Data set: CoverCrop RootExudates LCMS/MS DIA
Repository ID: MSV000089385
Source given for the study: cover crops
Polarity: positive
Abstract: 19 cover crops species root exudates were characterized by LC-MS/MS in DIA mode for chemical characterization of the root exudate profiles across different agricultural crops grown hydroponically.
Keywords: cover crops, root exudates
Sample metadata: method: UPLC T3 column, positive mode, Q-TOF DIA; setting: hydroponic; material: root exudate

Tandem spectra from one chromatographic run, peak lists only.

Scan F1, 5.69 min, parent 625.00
479.1534 100;
469.1116 64;
265.1073 60;
240.1749 49;
208.1125 40;
252.1753 34;
475.2520 33;
207.0656 33;
237.0764 32;
228.1741 30;
480.1548 29;
222.1284 28;
244.2058 27;
149.0238 27;
114.0920 26;
193.0506 26;
527.3340 26;
173.0595 25

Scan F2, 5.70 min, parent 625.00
479.1529 100;
469.1109 98;
240.1755 77;
265.1074 62;
237.0766 52;
356.2223 41;
527.3334 34;
252.1759 34;
510.2271 32;
193.0501 31;
475.2519 30;
207.0668 29;
244.2059 29;
173.0590 29;
114.0918 28;
228.1741 28;
149.0243 27;
480.1534 25

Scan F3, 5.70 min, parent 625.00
469.1117 100;
240.1752 91;
479.1529 84;
237.0767 50;
265.1072 49;
356.2221 45;
510.2261 35;
193.0510 31;
461.2651 31;
173.0594 29;
127.0549 27;
207.0658 26;
115.0549 25;
252.1749 24;
244.2063 24;
114.0919 23;
475.2518 23;
527.3331 22

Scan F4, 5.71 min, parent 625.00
240.1752 100;
469.1115 67;
479.1526 65;
265.1075 43;
237.0766 37;
356.2223 36;
461.2650 34;
127.0542 33;
173.0591 31;
510.2262 30;
115.0543 28;
244.2064 22;
241.1782 20;
193.0511 20;
475.2518 19;
252.1755 18;
207.0667 18;
242.1896 17

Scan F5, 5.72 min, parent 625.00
240.1756 100;
479.1532 60;
127.0544 47;
173.0596 40;
469.1120 37;
115.0546 36;
265.1074 33;
461.2655 27;
244.2069 23;
356.2229 20;
241.1793 19;
237.0763 18;
475.2521 18;
510.2274 18;
242.1902 17;
207.0664 17;
252.1761 16;
463.2872 16

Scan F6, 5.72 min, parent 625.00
240.1754 100;
479.1530 63;
127.0547 62;
173.0597 48;
115.0542 43;
265.1071 36;
249.1134 27;
244.2063 27;
252.1755 25;
276.1025 23;
420.2331 20;
241.1783 20;
91.0548 20;
475.2519 19;
463.2874 18;
117.0698 18;
461.2649 17;
201.0482 17

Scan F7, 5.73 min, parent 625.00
240.1754 100;
479.1537 78;
127.0546 70;
249.1132 66;
115.0548 58;
173.0599 54;
265.1083 44;
276.1031 43;
252.1752 41;
420.2333 31;
244.2068 30;
475.2520 30;
256.2069 26;
210.1293 25;
354.1688 25;
91.0547 24;
117.0703 24;
469.3318 24

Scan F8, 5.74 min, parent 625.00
249.1127 100;
240.1754 95;
479.1531 66;
354.1683 64;
127.0542 58;
252.1756 56;
115.0542 50;
173.0594 49;
265.1074 44;
276.1031 42;
475.2527 35;
582.3227 33;
469.3313 33;
244.2066 29;
420.2333 29;
256.2067 28;
210.1292 27;
463.2887 25

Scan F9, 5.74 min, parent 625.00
354.1682 100;
249.1131 98;
240.1755 81;
582.3223 53;
252.1752 51;
479.1533 48;
127.0546 44;
173.0594 40;
115.0545 39;
265.1079 31;
475.2522 30;
469.3318 27;
256.2065 26;
244.2069 26;
276.1025 25;
582.8245 25;
207.0668 23;
114.0917 22

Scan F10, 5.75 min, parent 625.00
354.1681 100;
240.1752 74;
249.1130 66;
582.3226 52;
252.1752 42;
127.0545 42;
173.0591 36;
115.0544 36;
479.1543 32;
582.8234 28;
244.2064 24;
256.2062 23;
265.1074 22;
463.2888 20;
575.8932 20;
355.1714 20;
315.1783 20;
114.0918 20

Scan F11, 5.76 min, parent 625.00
240.1751 100;
354.1686 96;
127.0543 74;
115.0546 59;
173.0591 58;
582.3224 58;
252.1754 51;
249.1125 48;
244.2058 33;
256.2065 32;
479.1543 30;
315.1783 29;
582.8232 29;
575.8931 28;
91.0548 26;
210.1287 25;
463.2883 25;
149.0233 25

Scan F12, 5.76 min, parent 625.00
240.1755 100;
127.0546 93;
115.0546 69;
173.0591 61;
252.1753 54;
354.1682 48;
315.1787 38;
575.8940 32;
244.2065 31;
256.2066 30;
582.3231 28;
210.1288 28;
463.2880 27;
114.0921 27;
117.0701 26;
91.0546 25;
226.1595 25;
149.0240 24

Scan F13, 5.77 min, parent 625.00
240.1756 100;
127.0547 90;
115.0549 73;
173.0597 67;
252.1757 61;
315.1783 45;
244.2062 37;
575.8940 32;
210.1289 30;
442.2467 30;
256.2068 29;
91.0553 28;
463.2887 26;
117.0696 26;
535.2491 26;
114.0917 24;
354.1696 23;
576.3965 23

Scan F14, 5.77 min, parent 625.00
240.1758 100;
127.0548 73;
115.0548 60;
252.1758 60;
173.0591 51;
315.1790 50;
535.2505 47;
244.2067 38;
575.8936 32;
442.2464 27;
576.3947 27;
256.2071 27;
463.2890 26;
518.2213 26;
210.1291 26;
91.0546 24;
226.1597 23;
224.1441 23

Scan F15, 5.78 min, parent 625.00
240.1752 100;
127.0545 59;
252.1752 58;
315.1789 58;
115.0545 53;
173.0586 52;
535.2501 50;
244.2066 44;
575.8939 39;
576.3953 29;
518.2231 28;
114.0918 28;
256.2055 27;
463.2877 27;
151.0636 26;
477.2614 26;
224.1430 26;
601.2587 25

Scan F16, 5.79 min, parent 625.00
240.1755 100;
127.0543 85;
315.1783 72;
115.0548 69;
252.1756 66;
173.0586 64;
244.2069 61;
575.8940 51;
535.2495 39;
151.0632 38;
576.3942 35;
114.0922 35;
256.2063 35;
463.2886 34;
475.2521 33;
91.0548 32;
224.1436 31;
477.2663 30

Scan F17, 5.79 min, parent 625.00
127.0546 100;
115.0546 71;
240.1757 60;
244.2069 56;
173.0589 56;
84.9601 54;
315.1795 51;
91.0544 45;
252.1761 40;
575.8949 37;
367.1545 35;
117.0700 28;
114.0919 25;
77.0390 25;
576.3953 24;
151.0641 24;
256.2074 24;
238.1610 23

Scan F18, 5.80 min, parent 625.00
127.0549 100;
115.0549 73;
173.0591 58;
244.2070 56;
367.1530 48;
240.1756 47;
315.1788 33;
252.1754 28;
575.8935 27;
117.0705 27;
519.2796 27;
222.1288 26;
91.0548 24;
256.2071 21;
576.3947 21;
463.2881 20;
114.0921 20;
151.0630 20

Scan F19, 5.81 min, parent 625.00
127.0548 100;
115.0545 70;
222.1282 62;
367.1521 61;
244.2065 56;
173.0592 56;
240.1755 47;
315.1791 27;
117.0701 27;
303.2070 27;
91.0548 26;
575.8931 26;
252.1755 23;
513.1376 23;
345.1708 22;
519.2795 21;
221.1272 19;
128.0598 19

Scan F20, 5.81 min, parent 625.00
222.1285 100;
127.0549 80;
367.1523 63;
115.0547 59;
244.2063 47;
240.1755 46;
173.0592 44;
513.1379 33;
303.2068 33;
604.3353 32;
221.1277 26;
223.1325 23;
575.8943 23;
252.1757 22;
442.2477 21;
91.0548 20;
345.1700 20;
117.0703 19

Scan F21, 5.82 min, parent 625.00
222.1284 100;
127.0547 41;
244.2061 36;
513.1375 35;
240.1754 35;
367.1522 34;
604.3356 32;
115.0544 30;
173.0594 28;
303.2068 27;
223.1334 23;
221.1271 20;
252.1751 19;
442.2458 19;
604.8360 16;
575.8930 16;
365.1213 14;
207.1041 13

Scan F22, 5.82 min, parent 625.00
222.1284 100;
513.1373 48;
244.2063 39;
240.1751 34;
604.3337 24;
127.0544 24;
223.1333 23;
367.1513 22;
115.0543 21;
173.0583 21;
442.2466 21;
365.1214 21;
303.2073 20;
252.1750 19;
221.1272 17;
575.8925 16;
604.8364 14;
207.1039 14

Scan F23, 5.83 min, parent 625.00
222.1284 100;
513.1379 73;
244.2063 63;
240.1752 46;
365.1215 31;
173.0595 30;
246.2431 29;
252.1752 27;
223.1335 24;
442.2459 24;
521.2543 23;
151.0634 22;
115.0545 20;
479.1524 20;
575.8931 19;
127.0540 19;
303.2063 18;
256.2062 17

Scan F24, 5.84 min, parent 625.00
244.2066 100;
246.2435 92;
222.1285 83;
513.1372 79;
240.1756 74;
521.2553 60;
173.0591 45;
252.1752 38;
151.0634 37;
365.1211 36;
479.1524 30;
256.2067 28;
519.2778 27;
471.3477 26;
575.8936 24;
114.0920 22;
127.0547 22;
229.0475 22

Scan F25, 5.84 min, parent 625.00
246.2434 100;
521.2551 77;
244.2066 69;
240.1754 61;
173.0595 43;
513.1369 40;
222.1281 32;
471.3481 31;
151.0635 30;
479.1527 29;
252.1756 27;
519.2777 25;
493.2611 25;
256.2073 23;
522.2582 23;
207.0661 18;
265.1079 18;
229.0473 18

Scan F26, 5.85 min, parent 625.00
246.2436 100;
521.2553 93;
240.1757 65;
244.2068 63;
173.0594 49;
252.1758 34;
318.2438 34;
471.3471 32;
479.1531 31;
300.2324 29;
493.2604 28;
519.2768 28;
256.2067 27;
522.2585 27;
151.0627 26;
221.0761 24;
513.1382 23;
265.1077 20

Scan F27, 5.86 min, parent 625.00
318.2438 100;
300.2330 89;
521.2553 84;
240.1756 70;
246.2433 68;
244.2066 55;
252.1755 46;
173.0597 45;
319.2371 41;
301.2271 37;
221.0755 34;
519.2772 33;
479.1533 31;
256.2069 29;
471.3466 27;
493.2608 27;
522.2588 26;
151.0627 24

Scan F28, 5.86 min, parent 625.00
318.2435 100;
300.2327 84;
240.1753 36;
521.2557 35;
319.2391 34;
301.2284 31;
244.2067 29;
252.1753 28;
221.0755 21;
173.0592 20;
246.2433 20;
519.2763 18;
256.2066 18;
479.1531 17;
177.0507 14;
234.1281 13;
238.1598 13;
209.1182 13

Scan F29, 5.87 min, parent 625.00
318.2433 100;
300.2324 83;
240.1756 40;
244.2065 32;
319.2408 29;
252.1755 29;
301.2297 25;
519.2775 22;
256.2068 21;
479.1529 20;
221.0757 18;
521.2574 17;
238.1596 16;
173.0600 16;
207.0663 14;
265.1076 14;
363.1428 13;
149.0238 13

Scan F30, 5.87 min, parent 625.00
318.2432 100;
300.2329 91;
240.1754 87;
244.2071 58;
519.2778 47;
252.1753 43;
256.2067 37;
479.1531 35;
238.1597 28;
149.0245 27;
363.1432 26;
319.2417 26;
265.1078 25;
114.0922 24;
210.1283 23;
173.0596 23;
84.9599 22;
201.0480 21

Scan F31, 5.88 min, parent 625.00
240.1760 100;
84.9603 47;
244.2071 46;
519.2812 38;
318.2442 38;
403.2241 37;
252.1757 33;
363.1445 27;
256.2076 26;
300.2336 26;
149.0241 25;
479.1542 25;
222.1291 21;
238.1598 20;
241.1784 20;
114.0917 20;
91.0548 20;
207.0673 18

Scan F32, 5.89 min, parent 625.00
240.1756 100;
403.2235 52;
244.2066 43;
252.1756 35;
519.2791 35;
256.2072 27;
363.1433 26;
479.1539 23;
149.0239 23;
241.1779 21;
246.1324 21;
210.1305 20;
222.1284 20;
316.2274 18;
173.0608 18;
114.0920 18;
207.0664 16;
265.1075 15

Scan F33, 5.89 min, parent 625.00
240.1752 100;
288.1967 52;
244.2069 46;
403.2234 44;
246.1327 34;
252.1760 34;
519.2792 31;
256.2068 26;
241.1777 21;
363.1425 20;
114.0921 19;
464.2595 19;
479.1534 19;
149.0237 18;
222.1289 18;
207.0665 17;
115.0549 16;
201.0489 16

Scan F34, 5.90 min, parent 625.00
288.1964 100;
240.1754 85;
244.2062 47;
252.1756 35;
464.2580 31;
246.1319 31;
256.2069 28;
403.2224 27;
519.2787 23;
479.1529 21;
270.1863 19;
289.1995 19;
201.0488 17;
114.0917 16;
279.0943 16;
173.0594 15;
149.0236 15;
84.9602 15

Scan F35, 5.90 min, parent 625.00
288.1967 100;
240.1750 46;
244.2066 32;
464.2599 25;
252.1751 21;
256.2069 20;
289.1991 19;
270.1856 19;
563.3038 14;
246.1313 13;
479.1509 13;
519.2794 12;
84.9598 12;
114.0917 12;
241.1771 11;
464.7615 11;
201.0474 11;
207.0666 11

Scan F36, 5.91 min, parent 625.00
288.1965 100;
240.1754 38;
244.2064 31;
464.2595 25;
256.2070 19;
252.1753 19;
289.1996 18;
270.1864 18;
563.3038 18;
207.0660 12;
149.0241 12;
279.0943 12;
479.1510 11;
114.0920 11;
201.0470 11;
519.2803 10;
84.9603 10;
254.1913 10

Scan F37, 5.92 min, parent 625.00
288.1965 100;
244.2066 44;
240.1752 44;
252.1756 26;
256.2065 26;
563.3011 26;
464.2581 24;
149.0241 19;
289.1999 18;
270.1860 18;
207.0664 17;
403.1001 16;
279.0941 15;
114.0920 15;
479.1514 15;
254.1907 15;
105.0338 14;
84.9600 14

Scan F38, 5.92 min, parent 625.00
288.1966 100;
244.2069 83;
240.1759 81;
563.2988 67;
557.1638 65;
252.1755 55;
256.2068 51;
149.0237 42;
105.0340 39;
207.0675 35;
403.1008 35;
254.1920 33;
370.2022 30;
519.2799 28;
114.0919 27;
464.2595 27;
201.0479 27;
279.0945 26

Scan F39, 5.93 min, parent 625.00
557.1631 100;
244.2063 70;
563.2973 66;
240.1748 63;
370.2006 52;
256.2065 49;
252.1748 45;
149.0235 35;
288.1965 32;
105.0340 32;
403.1006 28;
519.2789 27;
254.1918 26;
371.1938 25;
207.0662 25;
558.1671 24;
114.0920 23;
279.0942 23

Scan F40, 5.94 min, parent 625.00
557.1635 100;
244.2072 43;
240.1753 42;
370.2016 41;
563.2968 35;
256.2064 31;
252.1754 29;
558.1674 25;
371.1889 24;
254.1913 20;
519.2780 19;
149.0237 18;
105.0338 16;
114.0918 15;
207.0661 14;
279.0948 14;
201.0475 14;
238.1590 13

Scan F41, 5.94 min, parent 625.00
557.1638 100;
558.1671 27;
240.1752 26;
244.2067 26;
256.2067 20;
370.2016 20;
252.1755 19;
371.1870 19;
254.1916 17;
519.2792 14;
563.2974 14;
149.0239 9;
114.0919 9;
279.0945 8;
201.0478 8;
84.9604 8;
238.1595 8;
91.0548 7

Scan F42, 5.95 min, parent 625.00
557.1638 100;
558.1674 27;
244.2067 20;
240.1754 19;
254.1915 17;
256.2064 16;
252.1754 15;
371.1849 15;
519.2787 11;
91.0546 9;
370.2014 8;
149.0238 8;
279.0949 7;
84.9602 6;
201.0480 6;
114.0913 6;
475.2537 6;
563.2995 6

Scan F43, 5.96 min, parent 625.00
557.1642 100;
558.1673 26;
254.1917 22;
244.2069 21;
240.1758 18;
371.1841 18;
91.0550 17;
256.2066 17;
252.1760 14;
149.0241 8;
370.1653 8;
519.2791 8;
147.0452 7;
279.0939 7;
201.0478 6;
119.0500 6;
403.1017 6;
114.0918 6

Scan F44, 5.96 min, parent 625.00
557.1638 100;
91.0547 46;
254.1913 43;
244.2068 34;
240.1757 30;
371.1825 26;
256.2065 25;
558.1672 25;
147.0449 21;
252.1753 20;
513.1371 19;
119.0495 17;
370.1637 15;
403.1015 14;
149.0240 13;
258.2222 12;
207.0668 12;
389.2507 11

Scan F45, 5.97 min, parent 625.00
91.0546 100;
557.1638 80;
254.1914 71;
513.1378 55;
244.2066 54;
240.1756 49;
256.2065 41;
119.0498 39;
147.0447 38;
371.1821 37;
252.1755 34;
403.1012 29;
258.2223 26;
149.0239 21;
558.1666 21;
563.3052 20;
370.1622 20;
354.2072 19

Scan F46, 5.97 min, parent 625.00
91.0545 100;
354.2068 75;
513.1369 63;
254.1916 53;
244.2065 47;
240.1753 44;
119.0496 40;
256.2069 37;
252.1755 36;
147.0445 35;
371.1822 26;
557.1630 26;
258.2215 25;
403.1002 24;
563.3046 23;
149.0238 19;
355.2105 18;
389.2508 18

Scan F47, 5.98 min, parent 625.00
354.2066 100;
91.0546 44;
513.1375 28;
244.2068 24;
355.2099 24;
240.1751 20;
252.1757 20;
254.1913 19;
256.2065 18;
119.0495 16;
147.0446 16;
471.3465 14;
486.2725 13;
563.3047 12;
389.2506 11;
258.2218 10;
403.1004 9;
371.1826 8

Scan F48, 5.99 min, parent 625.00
354.2069 100;
355.2106 24;
91.0546 18;
471.3476 17;
244.2068 13;
252.1757 13;
256.2065 11;
240.1756 10;
389.2508 10;
513.1372 10;
486.2726 9;
254.1915 9;
147.0450 7;
119.0499 7;
563.3035 7;
453.3372 6;
366.2250 5;
258.2223 4

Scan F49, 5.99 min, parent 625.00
354.2072 100;
355.2108 24;
471.3477 19;
244.2072 13;
389.2513 13;
252.1759 12;
91.0549 10;
256.2067 10;
254.1917 9;
486.2728 8;
240.1754 7;
453.3363 7;
472.3519 6;
563.3049 6;
375.2150 5;
366.2258 4;
519.2791 4;
253.1926 4

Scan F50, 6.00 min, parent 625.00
354.2068 100;
355.2105 24;
471.3473 22;
389.2508 20;
252.1758 18;
244.2066 16;
254.1912 15;
256.2062 13;
563.3046 9;
453.3366 9;
240.1750 9;
486.2715 8;
91.0545 7;
253.1873 7;
519.2787 7;
472.3511 6;
375.2144 6;
271.2068 5

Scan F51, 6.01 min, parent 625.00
354.2069 100;
389.2512 41;
252.1757 35;
254.1913 33;
244.2063 27;
471.3474 26;
355.2105 25;
256.2060 24;
563.3046 22;
240.1752 15;
483.2707 14;
253.1906 12;
519.2788 12;
271.2063 11;
607.3297 11;
453.3361 11;
238.1590 11;
431.3154 10

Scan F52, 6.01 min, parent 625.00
354.2065 100;
389.2511 100;
254.1915 66;
252.1754 62;
563.3041 60;
244.2066 60;
288.1964 54;
256.2067 48;
483.2725 35;
240.1749 28;
607.3308 27;
238.1593 27;
253.1914 26;
355.2110 24;
471.3472 24;
271.2061 24;
519.2797 23;
431.3157 22

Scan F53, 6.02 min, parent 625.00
389.2509 100;
288.1965 79;
244.2064 50;
563.3035 45;
252.1749 44;
254.1916 42;
256.2067 38;
354.2062 31;
240.1752 25;
483.2732 25;
253.1898 23;
271.2061 22;
238.1594 21;
607.3315 20;
431.3154 20;
173.0599 20;
291.1577 19;
521.2551 19

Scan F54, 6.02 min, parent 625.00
389.2512 100;
288.1966 74;
244.2064 44;
252.1752 35;
256.2063 32;
563.3045 31;
254.1915 27;
291.1581 25;
240.1750 23;
341.2093 22;
271.2056 20;
390.2546 19;
253.1928 18;
521.2564 18;
310.1786 18;
431.3155 18;
483.2728 17;
469.3317 17

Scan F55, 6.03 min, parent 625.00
389.2510 100;
601.1891 61;
288.1963 50;
244.2064 39;
341.2093 39;
469.3310 31;
256.2065 29;
252.1752 27;
563.3048 25;
291.1574 24;
271.2065 23;
487.3418 22;
254.1918 22;
240.1755 22;
390.2540 19;
431.3151 19;
253.1934 18;
602.1937 16

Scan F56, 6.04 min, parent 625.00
601.1898 100;
389.2511 60;
341.2092 31;
602.1936 29;
469.3313 22;
244.2062 21;
256.2065 18;
487.3422 17;
266.1782 16;
288.1966 16;
252.1750 14;
271.2067 14;
291.1577 13;
563.3047 12;
431.3156 12;
254.1920 12;
253.1930 12;
240.1751 10

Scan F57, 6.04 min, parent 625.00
601.1900 100;
389.2519 31;
602.1935 29;
341.2092 15;
266.1768 11;
256.2070 10;
469.3315 9;
244.2067 9;
271.2070 8;
507.2752 7;
431.3157 7;
487.3423 6;
563.3042 6;
254.1931 6;
603.1963 6;
252.1754 6;
253.1939 6;
240.1755 5

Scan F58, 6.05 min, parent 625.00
601.1893 100;
602.1929 29;
389.2511 20;
341.2090 8;
603.1961 7;
256.2064 6;
271.2066 6;
266.1759 6;
244.2060 5;
507.2736 5;
222.1282 5;
431.3156 5;
253.1937 5;
254.1916 5;
563.3040 4;
252.1754 4;
413.3053 4;
390.2553 4

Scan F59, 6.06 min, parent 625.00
601.1895 100;
602.1932 30;
389.2511 14;
603.1956 7;
222.1281 6;
271.2061 6;
431.3149 5;
254.1925 5;
253.1941 4;
256.2067 4;
413.3049 4;
617.1642 4;
601.4369 4;
244.2066 3;
266.1787 3;
508.2830 3;
507.2751 3;
467.2769 3

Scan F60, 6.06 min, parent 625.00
601.1897 100;
602.1934 31;
271.2063 12;
389.2512 12;
431.3160 11;
253.1953 8;
413.3056 8;
254.1926 7;
222.1284 7;
603.1959 7;
593.3697 6;
601.4374 4;
617.1639 4;
575.3586 4;
356.2227 4;
256.2062 3;
508.2836 3;
432.3193 3

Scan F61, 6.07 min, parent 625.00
601.1895 100;
602.1931 29;
271.2061 25;
431.3159 23;
253.1951 17;
413.3054 17;
356.2225 14;
593.3685 12;
389.2513 11;
254.1936 11;
222.1283 9;
575.3577 8;
603.1964 7;
432.3188 6;
398.1968 5;
414.3085 5;
272.2092 5;
594.3724 4

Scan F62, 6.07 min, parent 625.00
601.1895 100;
356.2225 49;
271.2062 44;
431.3162 42;
413.3055 32;
253.1954 31;
602.1934 29;
398.1967 23;
593.3690 22;
254.1937 17;
389.2515 16;
575.3580 14;
222.1281 13;
357.2257 12;
432.3194 11;
414.3093 9;
272.2093 9;
427.2674 9

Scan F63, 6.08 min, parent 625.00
356.2224 100;
601.1897 71;
398.1965 55;
271.2064 51;
431.3160 48;
253.1952 36;
413.3059 36;
593.3682 24;
357.2255 23;
222.1284 23;
389.2514 23;
254.1936 20;
602.1930 20;
575.3586 17;
399.2001 14;
432.3197 13;
427.2674 12;
272.2093 10

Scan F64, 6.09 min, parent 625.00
356.2221 100;
398.1962 59;
271.2062 30;
222.1282 30;
601.1896 27;
431.3154 26;
253.1945 23;
357.2250 23;
413.3046 22;
389.2513 21;
593.3686 15;
399.2002 14;
254.1931 14;
256.2066 10;
575.3571 10;
427.2680 10;
252.1752 10;
258.2222 9

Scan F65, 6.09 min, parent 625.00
356.2219 100;
398.1964 66;
222.1282 56;
389.2517 25;
271.2067 22;
357.2248 22;
355.1889 20;
431.3158 19;
253.1942 16;
399.2002 16;
256.2065 15;
413.3056 15;
254.1922 13;
252.1752 13;
258.2220 13;
601.1896 13;
207.1049 12;
244.2061 12

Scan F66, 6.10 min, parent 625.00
222.1285 100;
356.2220 95;
398.1962 66;
355.1889 39;
389.2515 34;
256.2066 27;
258.2223 22;
357.2254 22;
240.1758 20;
244.2062 20;
252.1757 20;
207.1049 20;
254.1918 19;
223.1327 19;
271.2069 17;
399.2004 16;
563.3044 16;
253.1924 15

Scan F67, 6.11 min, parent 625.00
222.1284 100;
356.2206 56;
355.1887 42;
398.1962 38;
256.2067 37;
441.2100 31;
240.1750 30;
389.2506 30;
244.2059 24;
258.2219 24;
254.1911 23;
252.1756 22;
223.1333 19;
152.0671 19;
207.1045 18;
151.0622 17;
440.2071 17;
563.3030 15

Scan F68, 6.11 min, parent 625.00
222.1282 100;
240.1750 59;
256.2067 57;
441.2102 53;
258.2220 42;
440.2082 41;
244.2066 39;
356.2206 39;
355.1882 38;
252.1756 36;
254.1908 35;
389.2504 35;
607.3300 33;
151.0633 32;
427.2689 31;
152.0680 29;
363.1790 26;
242.1903 26

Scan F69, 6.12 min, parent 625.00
240.1751 100;
256.2069 96;
352.1526 94;
607.3297 93;
222.1283 86;
258.2213 73;
252.1756 73;
440.2070 65;
441.2097 64;
254.1909 60;
427.2679 59;
372.3261 57;
152.0682 56;
244.2064 55;
242.1914 45;
201.0474 43;
563.3032 43;
84.9599 42

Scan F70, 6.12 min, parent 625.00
352.1519 100;
607.3296 60;
240.1751 43;
256.2061 39;
252.1750 36;
258.2219 30;
152.0690 30;
372.3259 29;
254.1906 28;
563.3026 27;
244.2061 24;
353.1559 22;
242.1904 20;
427.2664 20;
222.1287 20;
441.2097 19;
530.2960 18;
440.2079 18

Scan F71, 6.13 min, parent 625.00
352.1522 100;
607.3304 35;
240.1750 21;
256.2061 21;
353.1560 20;
252.1751 20;
254.1910 18;
563.3035 18;
152.0689 17;
258.2220 17;
530.2972 16;
368.1865 14;
244.2060 12;
372.3262 12;
242.1903 11;
134.0599 10;
608.3342 10;
266.1920 9

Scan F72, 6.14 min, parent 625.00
352.1523 100;
607.3303 23;
353.1557 20;
254.1911 17;
240.1753 16;
256.2063 16;
563.3040 15;
258.2224 15;
530.2972 14;
252.1752 13;
152.0692 11;
471.3472 10;
242.1909 9;
244.2067 9;
368.1861 9;
453.3357 7;
201.0473 7;
279.0945 7

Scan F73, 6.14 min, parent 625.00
352.1523 100;
353.1559 20;
607.3301 20;
254.1905 19;
258.2222 18;
240.1747 16;
256.2064 16;
563.3047 14;
252.1748 13;
530.2979 13;
471.3460 10;
242.1913 10;
152.0689 10;
244.2065 10;
234.1294 9;
84.9603 7;
151.0633 7;
453.3355 7

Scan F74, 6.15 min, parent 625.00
352.1523 100;
607.3302 29;
258.2224 28;
254.1908 28;
240.1750 26;
256.2065 24;
252.1755 21;
353.1565 20;
234.1276 18;
563.3049 16;
244.2063 14;
242.1899 13;
152.0684 13;
530.2979 13;
84.9603 12;
151.0625 12;
471.3463 12;
279.0937 12
